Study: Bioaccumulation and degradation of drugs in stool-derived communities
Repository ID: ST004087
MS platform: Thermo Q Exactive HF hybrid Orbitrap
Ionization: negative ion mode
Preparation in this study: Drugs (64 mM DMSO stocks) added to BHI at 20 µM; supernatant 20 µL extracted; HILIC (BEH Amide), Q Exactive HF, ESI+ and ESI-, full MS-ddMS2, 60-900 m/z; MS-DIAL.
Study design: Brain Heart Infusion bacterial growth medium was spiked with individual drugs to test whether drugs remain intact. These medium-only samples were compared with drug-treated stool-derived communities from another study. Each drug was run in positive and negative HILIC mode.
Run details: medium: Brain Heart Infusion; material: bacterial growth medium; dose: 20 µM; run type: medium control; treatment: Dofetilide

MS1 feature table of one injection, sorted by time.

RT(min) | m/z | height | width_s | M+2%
1.36 | 243.099 | 1.0e6 | 8 | -
1.36 | 219.077 | 6.9e5 | 8 | -
1.36 | 239.004 | 6.4e5 | 4 | -
1.36 | 183.113 | 5.0e5 | 13 | -
1.36 | 199.108 | 3.4e5 | 11 | -
1.36 | 356.146 | 2.3e5 | 5 | -
1.36 | 507.165 | 1.9e5 | 6 | -
1.36 | 505.167 | 1.8e5 | 6 | -
1.36 | 383.146 | 1.7e5 | 8 | -
1.36 | 190.050 | 1.3e5 | 8 | -
1.36 | 409.173 | 1.3e5 | 6 | -
1.36 | 268.019 | 1.3e5 | 5 | -
1.37 | 241.002 | 6.4e5 | 4 | -
1.37 | 307.012 | 2.7e5 | 4 | -
1.37 | 305.014 | 2.5e5 | 3 | -
1.37 | 339.002 | 1.7e5 | 3 | -
1.37 | 229.083 | 1.5e5 | 24 | -
1.37 | 133.059 | 1.4e5 | 3 | -
1.37 | 224.763 | 1.3e5 | 8 | -
1.38 | 133.023 | 9.1e5 | 3 | -
1.38 | 453.200 | 7.2e5 | 5 | -
1.38 | 82.953 | 6.4e5 | 16 | -
1.38 | 293.136 | 4.5e5 | 5 | -
1.38 | 387.189 | 4.0e5 | 4 | -
1.38 | 133.055 | 3.0e5 | 9 | -
1.38 | 432.163 | 2.3e5 | 8 | -
1.38 | 226.085 | 2.2e5 | 6 | -
1.38 | 337.004 | 1.6e5 | 3 | -
1.38 | 281.998 | 1.5e5 | 4 | -
1.38 | 448.173 | 1.5e5 | 5 | -
1.38 | 451.184 | 1.2e6 | 4 | -
1.38 | 425.241 | 1.0e6 | 9 | -
1.38 | 475.183 | 5.3e5 | 4 | -
1.38 | 202.018 | 3.0e5 | 7 | -
1.38 | 511.183 | 2.0e5 | 5 | -
1.38 | 421.173 | 1.5e5 | 6 | -
1.38 | 271.094 | 1.4e5 | 5 | -
1.38 | 406.098 | 1.3e5 | 5 | -
1.39 | 477.199 | 4.6e5 | 7 | -
1.39 | 114.019 | 4.0e5 | 8 | -
1.39 | 296.097 | 4.0e5 | 9 | -
1.39 | 385.173 | 2.9e5 | 5 | -
1.39 | 181.098 | 2.9e5 | 5 | -
1.39 | 430.147 | 2.7e5 | 5 | -
1.39 | 489.199 | 2.5e5 | 6 | -
1.39 | 316.151 | 2.1e5 | 6 | -
1.39 | 273.070 | 2.1e5 | 6 | -
1.39 | 165.066 | 2.0e5 | 5 | -
1.39 | 408.096 | 1.6e5 | 6 | -
1.39 | 239.015 | 1.3e5 | 41 | -
1.39 | 247.076 | 1.3e5 | 7 | -
1.40 | 87.008 | 1.3e6 | 2 | -
1.40 | 487.184 | 3.4e5 | 5 | -
1.40 | 262.039 | 3.1e5 | 7 | -
1.40 | 361.125 | 1.8e5 | 6 | -
1.40 | 156.058 | 1.7e5 | 5 | -
1.40 | 227.164 | 1.7e5 | 3 | -
1.40 | 395.146 | 1.6e5 | 7 | -
1.40 | 383.166 | 1.5e5 | 4 | -
1.40 | 242.025 | 1.3e5 | 8 | -
1.40 | 436.184 | 2.9e5 | 5 | -
1.40 | 325.013 | 2.4e5 | 6 | -
1.40 | 303.083 | 2.3e5 | 7 | -
1.40 | 71.013 | 2.1e5 | 11 | -
1.40 | 162.048 | 1.6e5 | 13 | -
1.40 | 306.120 | 1.5e5 | 10 | -
1.40 | 255.098 | 1.3e5 | 8 | -
1.41 | 100.933 | 1.2e6 | 15 | -
1.41 | 116.928 | 7.2e5 | 31 | -
1.41 | 61.987 | 6.3e5 | 24 | -
1.41 | 167.001 | 3.5e5 | 8 | -
1.41 | 338.110 | 2.6e5 | 7 | -
1.41 | 406.162 | 2.5e5 | 5 | -
1.41 | 293.076 | 2.2e5 | 7 | -
1.41 | 274.130 | 2.0e5 | 6 | -
1.41 | 384.178 | 1.4e5 | 10 | -
1.42 | 211.091 | 7.5e5 | 7 | 22
1.42 | 411.225 | 6.5e5 | 9 | -
1.42 | 382.162 | 6.3e5 | 5 | -
1.42 | 201.088 | 5.2e5 | 8 | -
1.42 | 270.098 | 3.5e5 | 4 | -
1.42 | 142.050 | 2.9e5 | 13 | -
1.42 | 388.188 | 2.9e5 | 8 | -
1.43 | 115.920 | 1.2e6 | 9 | -
1.43 | 314.115 | 1.1e6 | 6 | -
1.43 | 216.051 | 2.6e5 | 8 | -
1.43 | 215.973 | 2.5e5 | 13 | -
1.43 | 198.077 | 1.7e5 | 18 | -
1.43 | 270.059 | 1.3e5 | 6 | -
1.43 | 267.109 | 3.9e5 | 10 | -
1.43 | 290.125 | 2.4e5 | 5 | -
1.43 | 359.146 | 2.2e5 | 6 | -
1.43 | 227.109 | 1.5e5 | 4 | -
1.43 | 438.200 | 1.4e5 | 6 | -
1.44 | 313.141 | 3.6e5 | 5 | -
1.44 | 332.020 | 2.5e5 | 10 | -
1.44 | 199.061 | 2.3e5 | 15 | -
1.44 | 96.008 | 2.1e5 | 7 | -
1.44 | 257.078 | 2.1e5 | 7 | -
1.44 | 157.061 | 1.9e5 | 7 | -
1.44 | 358.198 | 1.8e5 | 7 | -
1.44 | 287.994 | 1.7e5 | 11 | -
1.44 | 182.057 | 1.7e5 | 6 | -
1.44 | 275.095 | 1.4e5 | 4 | -
1.44 | 391.136 | 1.4e5 | 7 | -
1.45 | 159.046 | 5.4e5 | 13 | -
1.45 | 222.974 | 4.6e5 | 13 | -
1.45 | 367.162 | 3.3e5 | 5 | -
1.45 | 158.050 | 1.6e5 | 13 | -
1.45 | 224.055 | 1.5e5 | 8 | -
1.45 | 373.162 | 1.4e5 | 5 | -
1.45 | 333.018 | 1.4e5 | 12 | -
1.45 | 138.019 | 1.4e5 | 40 | -
1.45 | 193.036 | 1.4e5 | 5 | -
1.45 | 344.146 | 1.3e5 | 4 | -
1.45 | 336.130 | 1.3e5 | 9 | -
1.45 | 144.923 | 6.9e5 | 35 | -
1.45 | 246.065 | 2.3e5 | 6 | -
1.45 | 408.145 | 1.3e5 | 5 | -
1.46 | 125.046 | 9.7e5 | 7 | -
1.46 | 259.094 | 1.9e5 | 9 | -
1.46 | 412.228 | 1.5e5 | 9 | -
1.47 | 216.087 | 1.4e6 | 5 | -
1.47 | 133.079 | 8.0e5 | 2 | -
1.47 | 133.023 | 5.8e5 | 3 | -
1.47 | 369.130 | 3.1e5 | 4 | -
1.47 | 257.097 | 2.2e5 | 8 | -
1.47 | 339.123 | 1.9e5 | 5 | -
1.47 | 298.104 | 1.9e5 | 5 | -
1.47 | 101.933 | 1.5e5 | 21 | -
1.47 | 218.026 | 2.0e5 | 7 | -
1.47 | 410.160 | 1.6e5 | 4 | -
1.47 | 116.920 | 1.5e5 | 23 | -
1.48 | 126.066 | 1.6e5 | 6 | -
1.49 | 203.082 | 1.9e5 | 6 | -
1.49 | 232.975 | 1.7e5 | 9 | -
1.49 | 350.146 | 1.4e5 | 5 | -
1.50 | 248.033 | 4.8e5 | 5 | -
1.50 | 246.088 | 4.5e5 | 7 | -
1.50 | 258.062 | 4.4e5 | 5 | -
1.50 | 310.120 | 4.3e5 | 6 | -
1.50 | 152.035 | 2.6e5 | 5 | -
1.50 | 176.082 | 2.4e5 | 9 | -
1.50 | 398.193 | 2.0e5 | 7 | -
1.50 | 168.102 | 1.5e5 | 9 | -
1.50 | 325.184 | 1.3e5 | 6 | -
1.50 | 263.071 | 1.2e6 | 16 | -
1.50 | 454.183 | 6.0e5 | 5 | -
1.50 | 196.072 | 5.4e5 | 7 | -
1.50 | 182.996 | 5.3e5 | 11 | -
1.50 | 346.115 | 4.7e5 | 5 | -
1.50 | 248.023 | 4.3e5 | 6 | -
1.50 | 247.044 | 3.1e5 | 13 | -
1.50 | 333.083 | 2.6e5 | 8 | -
1.50 | 300.073 | 2.2e5 | 5 | -
1.50 | 229.058 | 2.0e5 | 7 | -
1.50 | 256.838 | 1.8e5 | 15 | -
1.50 | 250.030 | 1.7e5 | 5 | -
1.50 | 311.169 | 1.6e5 | 8 | -
1.50 | 460.231 | 1.6e5 | 13 | -
1.50 | 179.034 | 1.5e5 | 19 | -
1.51 | 68.995 | 1.1e6 | 29 | -
1.51 | 119.034 | 9.9e5 | 2 | -
1.51 | 326.049 | 4.4e5 | 4 | -
1.51 | 316.107 | 4.3e5 | 7 | -
1.51 | 183.041 | 1.5e5 | 7 | -
1.51 | 230.050 | 1.5e5 | 8 | -
1.52 | 133.079 | 5.3e5 | 8 | -
1.54 | 155.046 | 1.6e5 | 9 | -
1.54 | 424.176 | 7.3e5 | 6 | -
1.54 | 133.022 | 6.2e5 | 6 | -
1.54 | 270.066 | 3.7e5 | 7 | -
1.54 | 200.056 | 3.7e5 | 6 | -
1.54 | 291.200 | 2.1e5 | 9 | -
1.54 | 245.045 | 1.8e5 | 7 | -
1.54 | 296.042 | 1.8e5 | 6 | -
1.54 | 431.161 | 1.4e5 | 6 | -
1.54 | 362.092 | 1.3e5 | 6 | -
1.55 | 430.220 | 1.6e5 | 8 | -
1.55 | 305.216 | 1.5e5 | 9 | -
1.55 | 229.037 | 1.3e5 | 6 | -
1.56 | 342.026 | 1.5e5 | 4 | -
1.57 | 277.184 | 2.9e5 | 7 | -
1.57 | 209.066 | 1.7e5 | 18 | -
1.57 | 228.033 | 1.5e6 | 8 | -
1.57 | 189.033 | 9.3e5 | 7 | -
1.57 | 215.103 | 7.8e5 | 15 | -
1.57 | 128.071 | 3.9e5 | 9 | -
1.57 | 376.181 | 3.0e5 | 10 | -
1.57 | 184.043 | 2.6e5 | 8 | -
1.57 | 165.019 | 2.2e5 | 16 | -
1.57 | 264.088 | 2.1e5 | 5 | -
1.57 | 191.013 | 2.0e5 | 11 | -
1.57 | 270.110 | 1.5e5 | 8 | -
1.57 | 446.178 | 1.3e5 | 6 | -
1.57 | 112.980 | 1.3e5 | 5 | -
1.58 | 172.061 | 1.1e6 | 13 | -
1.58 | 302.092 | 4.4e5 | 4 | -
1.58 | 214.108 | 2.9e5 | 10 | -
1.58 | 470.160 | 2.4e5 | 6 | -
1.58 | 224.104 | 2.0e5 | 8 | -
1.58 | 357.079 | 1.7e5 | 5 | -
1.59 | 236.056 | 6.1e5 | 7 | -
1.59 | 414.188 | 3.1e5 | 7 | -
1.59 | 252.948 | 2.4e5 | 12 | -
1.59 | 457.231 | 2.2e5 | 8 | -
1.59 | 348.076 | 2.0e5 | 2 | -
1.59 | 133.058 | 1.4e5 | 5 | -
1.59 | 155.011 | 1.3e5 | 5 | -
1.59 | 239.077 | 8.4e5 | 4 | -
1.59 | 61.987 | 7.7e5 | 4 | -
1.59 | 191.001 | 3.6e5 | 5 | -
1.59 | 261.079 | 3.2e5 | 5 | -
1.59 | 187.022 | 2.0e5 | 5 | -
1.59 | 347.146 | 1.9e5 | 5 | -
1.59 | 364.146 | 1.7e5 | 5 | -
1.59 | 261.059 | 1.6e5 | 3 | -
1.59 | 292.996 | 1.5e5 | 2 | -
1.59 | 381.116 | 1.3e5 | 5 | -
1.60 | 101.024 | 8.9e5 | 5 | -
1.60 | 321.109 | 3.4e5 | 6 | -
1.60 | 246.067 | 3.2e5 | 3 | -
1.60 | 127.000 | 3.1e5 | 9 | -
1.61 | 247.063 | 1.1e6 | 3 | -
1.61 | 82.953 | 6.8e5 | 12 | -
1.61 | 218.960 | 5.1e5 | 5 | -
1.61 | 181.017 | 2.9e5 | 9 | -
1.61 | 383.144 | 2.5e5 | 5 | -
1.61 | 73.029 | 1.8e5 | 6 | -
1.61 | 271.021 | 1.5e5 | 21 | -
1.61 | 249.019 | 1.4e5 | 13 | -
1.61 | 238.072 | 1.3e5 | 4 | -
1.61 | 68.995 | 1.2e6 | 13 | -
1.61 | 177.022 | 8.0e5 | 9 | -
1.61 | 254.089 | 7.6e5 | 4 | -
1.61 | 393.134 | 7.2e5 | 5 | -
1.61 | 129.019 | 6.4e5 | 8 | -
1.61 | 233.028 | 3.6e5 | 5 | -
1.61 | 389.168 | 3.2e5 | 4 | -
1.61 | 500.226 | 2.8e5 | 7 | -
1.61 | 446.215 | 2.5e5 | 4 | -
1.61 | 243.044 | 2.4e5 | 8 | -
1.61 | 402.188 | 2.0e5 | 4 | -
1.61 | 189.040 | 2.0e5 | 8 | -
1.61 | 174.022 | 1.8e5 | 6 | -
1.61 | 410.134 | 1.8e5 | 6 | -
1.61 | 80.964 | 1.6e5 | 14 | -
1.61 | 379.118 | 1.5e5 | 3 | -
1.61 | 183.077 | 1.4e5 | 5 | -
1.61 | 653.353 | 1.4e5 | 5 | -
1.61 | 461.087 | 1.4e5 | 4 | -
1.62 | 277.096 | 9.2e5 | 8 | 40
1.62 | 325.081 | 7.4e5 | 6 | -
1.62 | 362.149 | 5.1e5 | 5 | -
1.62 | 440.165 | 4.1e5 | 5 | -
1.62 | 107.035 | 3.1e5 | 4 | -
1.62 | 313.131 | 2.7e5 | 5 | -
1.62 | 159.007 | 2.4e5 | 17 | -
1.62 | 147.026 | 2.2e5 | 4 | -
1.62 | 478.186 | 2.1e5 | 5 | -
1.62 | 263.104 | 1.9e5 | 9 | -
1.62 | 437.241 | 1.6e5 | 5 | -
1.62 | 267.010 | 1.6e5 | 13 | -
1.62 | 139.006 | 1.4e5 | 7 | -
1.63 | 160.061 | 9.9e5 | 7 | -
1.63 | 469.231 | 7.6e5 | 4 | -
1.63 | 188.056 | 6.6e5 | 13 | -
1.63 | 285.055 | 5.1e5 | 5 | -
1.63 | 372.160 | 4.0e5 | 5 | -
1.63 | 222.063 | 3.0e5 | 5 | -
1.63 | 403.172 | 1.7e5 | 7 | -
1.63 | 335.034 | 1.6e5 | 4 | -
1.63 | 120.814 | 1.5e5 | 5 | -
1.63 | 242.193 | 1.3e5 | 2 | -
1.63 | 60.280 | 6.9e5 | 5 | -
1.63 | 60.279 | 6.7e5 | 5 | -
1.63 | 268.105 | 4.8e5 | 5 | -
1.63 | 180.052 | 4.7e5 | 4 | -
1.63 | 614.287 | 2.4e5 | 3 | -
1.63 | 327.078 | 2.3e5 | 5 | -
1.63 | 314.136 | 2.2e5 | 9 | -
1.63 | 120.811 | 1.6e5 | 4 | -
1.63 | 363.029 | 1.6e5 | 13 | -
1.63 | 349.013 | 1.5e5 | 14 | -
1.63 | 419.150 | 1.5e5 | 6 | -
1.63 | 359.136 | 1.5e5 | 2 | -
1.63 | 198.132 | 1.3e5 | 6 | -
1.63 | 60.530 | 1.3e5 | 4 | -
1.64 | 242.117 | 6.1e5 | 5 | -
1.64 | 376.174 | 4.6e5 | 3 | -
1.64 | 167.055 | 4.4e5 | 4 | -
1.64 | 505.229 | 4.1e5 | 5 | -
1.64 | 140.035 | 3.7e5 | 7 | -
1.64 | 387.050 | 3.5e5 | 5 | -
1.64 | 527.182 | 2.1e5 | 3 | -
1.64 | 358.162 | 2.1e5 | 4 | -
1.64 | 779.293 | 1.8e5 | 4 | -
1.64 | 287.033 | 1.4e5 | 9 | -
1.65 | 341.044 | 4.1e5 | 6 | -
1.65 | 197.042 | 4.0e5 | 5 | -
1.65 | 170.023 | 3.1e5 | 5 | -
1.65 | 374.172 | 3.0e5 | 5 | -
1.65 | 133.612 | 1.9e5 | 4 | -
1.65 | 339.096 | 1.9e5 | 8 | -
1.65 | 134.483 | 1.7e5 | 4 | -
1.66 | 197.129 | 1.4e6 | 6 | -
1.66 | 208.061 | 4.7e5 | 7 | -
1.66 | 220.098 | 4.1e5 | 5 | -
1.66 | 395.077 | 1.8e5 | 3 | -
1.66 | 285.019 | 1.7e5 | 3 | -
1.66 | 317.088 | 1.4e5 | 5 | -
1.66 | 395.035 | 1.4e5 | 8 | -
1.66 | 309.107 | 3.6e5 | 4 | -
1.66 | 224.005 | 2.0e5 | 4 | -
1.66 | 92.006 | 1.3e5 | 37 | -
1.66 | 290.034 | 1.3e5 | 8 | -
1.67 | 273.109 | 3.2e5 | 10 | -
1.67 | 237.007 | 3.0e5 | 3 | -
1.67 | 421.092 | 2.2e5 | 4 | -
1.67 | 529.125 | 1.8e5 | 4 | -
1.67 | 121.297 | 1.7e5 | 3 | -
1.67 | 416.131 | 1.5e5 | 4 | -
1.67 | 121.299 | 1.4e5 | 3 | -
1.67 | 117.038 | 1.3e5 | 6 | -
1.68 | 135.011 | 3.8e5 | 4 | -
1.68 | 471.174 | 3.0e5 | 3 | -
1.68 | 360.998 | 1.7e5 | 4 | -
1.68 | 192.023 | 1.5e5 | 11 | -
1.68 | 542.226 | 1.5e5 | 3 | -
1.68 | 487.114 | 1.5e5 | 3 | -
1.68 | 327.024 | 1.5e6 | 4 | 31
1.68 | 495.118 | 8.3e5 | 4 | -
1.68 | 333.094 | 7.3e5 | 4 | -
1.68 | 200.056 | 5.6e5 | 5 | -
1.68 | 452.131 | 4.1e5 | 4 | -
1.68 | 405.115 | 4.0e5 | 4 | -
1.68 | 518.226 | 3.1e5 | 4 | -
1.68 | 459.174 | 2.9e5 | 3 | -
1.68 | 494.122 | 2.8e5 | 3 | -
1.68 | 413.183 | 2.7e5 | 4 | -
1.68 | 534.294 | 2.3e5 | 7 | -
1.68 | 570.242 | 2.3e5 | 4 | -
1.68 | 373.089 | 2.2e5 | 5 | -
1.68 | 288.109 | 2.1e5 | 6 | -
1.68 | 299.016 | 1.9e5 | 7 | -
1.68 | 468.075 | 1.9e5 | 3 | -
1.68 | 232.028 | 1.8e5 | 3 | -
1.68 | 383.991 | 1.5e5 | 3 | -
1.68 | 283.021 | 1.3e5 | 3 | -
1.69 | 342.987 | 1.1e6 | 4 | -
1.69 | 381.061 | 4.5e5 | 5 | -
1.69 | 379.082 | 4.0e5 | 3 | -
1.69 | 404.131 | 3.2e5 | 4 | -
1.69 | 371.071 | 2.2e5 | 4 | -
1.69 | 517.215 | 2.0e5 | 3 | -
1.69 | 200.092 | 1.9e5 | 6 | -
1.69 | 66.143 | 1.5e5 | 3 | -
1.69 | 475.103 | 1.4e5 | 2 | -
1.69 | 231.077 | 1.3e5 | 3 | -
1.69 | 205.091 | 1.3e5 | 6 | -
1.70 | 110.024 | 8.0e5 | 5 | -
1.70 | 60.766 | 7.3e5 | 4 | -
1.70 | 60.765 | 6.4e5 | 4 | -
1.70 | 339.065 | 6.1e5 | 4 | -
1.70 | 244.059 | 5.1e5 | 4 | -
1.70 | 72.266 | 5.0e5 | 4 | -
1.70 | 72.268 | 4.6e5 | 4 | -
1.70 | 92.024 | 4.4e5 | 5 | -
1.70 | 118.040 | 4.4e5 | 6 | -
1.70 | 152.035 | 3.9e5 | 5 | -
1.70 | 311.050 | 3.6e5 | 3 | -
1.70 | 332.082 | 3.1e5 | 4 | -
1.70 | 388.993 | 2.8e5 | 4 | -
1.70 | 299.034 | 2.8e5 | 6 | -
1.70 | 391.136 | 2.6e5 | 4 | -
1.70 | 344.074 | 2.5e5 | 3 | -
1.70 | 389.062 | 2.4e5 | 4 | -
1.70 | 234.956 | 2.3e5 | 4 | -
1.70 | 181.036 | 2.0e5 | 4 | -
1.70 | 331.022 | 2.0e5 | 11 | -
1.70 | 264.063 | 1.3e5 | 2 | -
1.71 | 379.101 | 1.2e6 | 3 | -
1.71 | 347.073 | 1.0e6 | 4 | -
1.71 | 448.158 | 8.5e5 | 3 | -
1.71 | 503.200 | 3.8e5 | 5 | -
1.71 | 385.089 | 3.5e5 | 3 | -
1.71 | 504.184 | 3.0e5 | 3 | -
1.71 | 472.103 | 2.2e5 | 3 | -
1.71 | 453.082 | 2.1e5 | 4 | -
1.71 | 403.077 | 1.8e5 | 2 | -
1.71 | 453.134 | 1.8e5 | 3 | -
1.71 | 244.130 | 1.7e5 | 8 | -
1.71 | 344.183 | 1.5e5 | 4 | -
1.71 | 89.263 | 1.4e5 | 4 | -
1.71 | 131.045 | 1.4e5 | 2 | -
1.71 | 217.013 | 1.3e5 | 8 | -
1.71 | 544.169 | 1.5e6 | 3 | -
1.71 | 322.105 | 6.8e5 | 5 | -
1.71 | 518.145 | 6.2e5 | 3 | -
1.71 | 260.114 | 5.6e5 | 6 | -
